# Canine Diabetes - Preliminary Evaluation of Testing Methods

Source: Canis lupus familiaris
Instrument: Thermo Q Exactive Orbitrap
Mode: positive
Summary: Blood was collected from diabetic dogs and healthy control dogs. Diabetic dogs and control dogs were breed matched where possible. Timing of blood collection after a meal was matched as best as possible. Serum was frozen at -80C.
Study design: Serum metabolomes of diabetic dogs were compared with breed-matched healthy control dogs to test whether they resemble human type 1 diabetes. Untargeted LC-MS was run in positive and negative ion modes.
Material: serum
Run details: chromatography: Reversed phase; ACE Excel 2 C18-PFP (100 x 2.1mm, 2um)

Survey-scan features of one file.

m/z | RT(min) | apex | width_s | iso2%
145.035 | 7.57 | 1.2e6 | 195 | -
89.507 | 7.57 | 1.0e6 | 11 | -
267.133 | 7.57 | 2.3e5 | 2 | -
117.091 | 7.57 | 2.1e5 | 8 | -
146.060 | 7.57 | 5.2e5 | 2 | -
224.091 | 7.57 | 3.9e5 | 2 | -
73.065 | 7.57 | 2.4e5 | 9 | -
83.517 | 7.57 | 1.8e5 | 2 | -
88.076 | 7.58 | 2.0e5 | 27 | -
250.110 | 7.59 | 3.7e5 | 2 | -
190.107 | 7.59 | 3.2e5 | 2 | -
164.037 | 7.59 | 3.2e5 | 2 | -
165.046 | 7.59 | 2.0e5 | 2 | -
102.007 | 7.59 | 1.9e5 | 7 | -
79.018 | 7.60 | 6.0e5 | 1 | -
211.107 | 7.60 | 4.6e5 | 2 | 12
172.096 | 7.60 | 4.1e5 | 2 | -
155.118 | 7.60 | 3.6e5 | 2 | -
74.060 | 7.60 | 3.6e5 | 14 | -
169.086 | 7.60 | 2.4e5 | 2 | -
89.507 | 7.62 | 1.1e6 | 3 | -
261.122 | 7.62 | 8.2e5 | 2 | -
232.117 | 7.62 | 2.8e5 | 2 | -
230.097 | 7.62 | 1.2e6 | 2 | -
74.023 | 7.62 | 6.8e5 | 1 | -
162.110 | 7.62 | 4.4e5 | 2 | -
142.539 | 7.62 | 4.0e5 | 3 | -
190.083 | 7.62 | 3.5e5 | 2 | -
119.090 | 7.62 | 2.7e5 | 2 | -
77.038 | 7.62 | 2.1e5 | 1 | -
134.093 | 7.62 | 2.1e5 | 2 | -
228.083 | 7.63 | 1.1e6 | 2 | -
207.110 | 7.63 | 8.2e5 | 1 | -
158.060 | 7.63 | 2.9e5 | 2 | -
170.060 | 7.63 | 5.9e5 | 2 | -
224.070 | 7.63 | 4.3e5 | 2 | -
204.090 | 7.63 | 3.3e5 | 2 | -
77.038 | 7.63 | 2.5e5 | 1 | -
118.065 | 7.63 | 1.4e6 | 2 | -
289.049 | 7.63 | 1.3e6 | 2 | -
243.053 | 7.63 | 8.4e5 | 2 | -
221.092 | 7.63 | 7.6e5 | 2 | -
115.053 | 7.63 | 6.5e5 | 2 | -
142.065 | 7.63 | 3.4e5 | 2 | -
206.019 | 7.63 | 3.3e5 | 2 | -
249.060 | 7.63 | 3.2e5 | 2 | -
651.223 | 7.63 | 2.8e5 | 1 | -
360.201 | 7.63 | 2.7e5 | 2 | -
346.154 | 7.63 | 2.6e5 | 1 | -
305.021 | 7.63 | 2.5e5 | 2 | -
163.052 | 7.63 | 1.2e6 | 3 | -
143.072 | 7.63 | 8.9e5 | 2 | -
281.113 | 7.63 | 5.7e5 | 2 | -
157.076 | 7.63 | 3.6e5 | 2 | -
237.086 | 7.63 | 3.3e5 | 2 | -
89.507 | 7.64 | 9.8e5 | 1 | -
447.132 | 7.64 | 4.2e5 | 2 | -
203.082 | 7.64 | 3.2e5 | 2 | -
151.544 | 7.64 | 5.1e5 | 3 | -
113.035 | 7.64 | 2.7e5 | 2 | -
217.096 | 7.64 | 8.5e5 | 2 | -
151.035 | 7.64 | 2.9e5 | 5 | -
158.084 | 7.64 | 1.7e5 | 2 | -
79.018 | 7.65 | 8.3e5 | 3 | -
138.055 | 7.65 | 6.9e5 | 2 | -
120.044 | 7.65 | 5.6e5 | 2 | -
111.541 | 7.65 | 8.2e5 | 5 | -
215.125 | 7.65 | 3.1e5 | 6 | -
175.107 | 7.65 | 2.8e5 | 2 | -
88.023 | 7.65 | 2.7e5 | 9 | -
186.956 | 7.65 | 2.2e5 | 53 | -
358.206 | 7.65 | 2.0e5 | 1 | -
89.507 | 7.65 | 1.1e6 | 1 | -
286.139 | 7.65 | 5.4e5 | 2 | -
185.128 | 7.66 | 1.4e6 | 2 | -
171.993 | 7.67 | 5.5e5 | 227 | -
124.076 | 7.68 | 3.0e5 | 2 | -
155.528 | 7.69 | 1.8e5 | 2 | -
226.105 | 7.69 | 4.0e5 | 2 | -
204.123 | 7.69 | 2.1e5 | 2 | -
261.123 | 7.70 | 1.4e6 | 2 | -
264.142 | 7.70 | 2.1e5 | 2 | -
371.227 | 7.70 | 5.5e5 | 2 | -
89.507 | 7.70 | 1.1e6 | 3 | -
393.209 | 7.70 | 7.6e5 | 2 | 3
151.039 | 7.71 | 2.1e5 | 23 | -
152.534 | 7.71 | 1.8e5 | 2 | -
100.029 | 7.72 | 3.4e5 | 96 | -
95.044 | 7.72 | 1.9e5 | 10 | -
89.507 | 7.72 | 1.2e6 | 3 | -
82.022 | 7.72 | 5.1e5 | 10 | -
79.018 | 7.72 | 4.1e5 | 2 | -
243.182 | 7.72 | 4.1e5 | 6 | -
83.517 | 7.72 | 2.0e5 | 2 | -
296.149 | 7.73 | 1.4e6 | 2 | 2
111.117 | 7.74 | 2.9e5 | 2 | -
251.102 | 7.74 | 1.8e5 | 2 | -
174.112 | 7.75 | 4.5e5 | 2 | -
168.113 | 7.75 | 3.0e5 | 2 | -
295.128 | 7.75 | 9.1e5 | 2 | 3
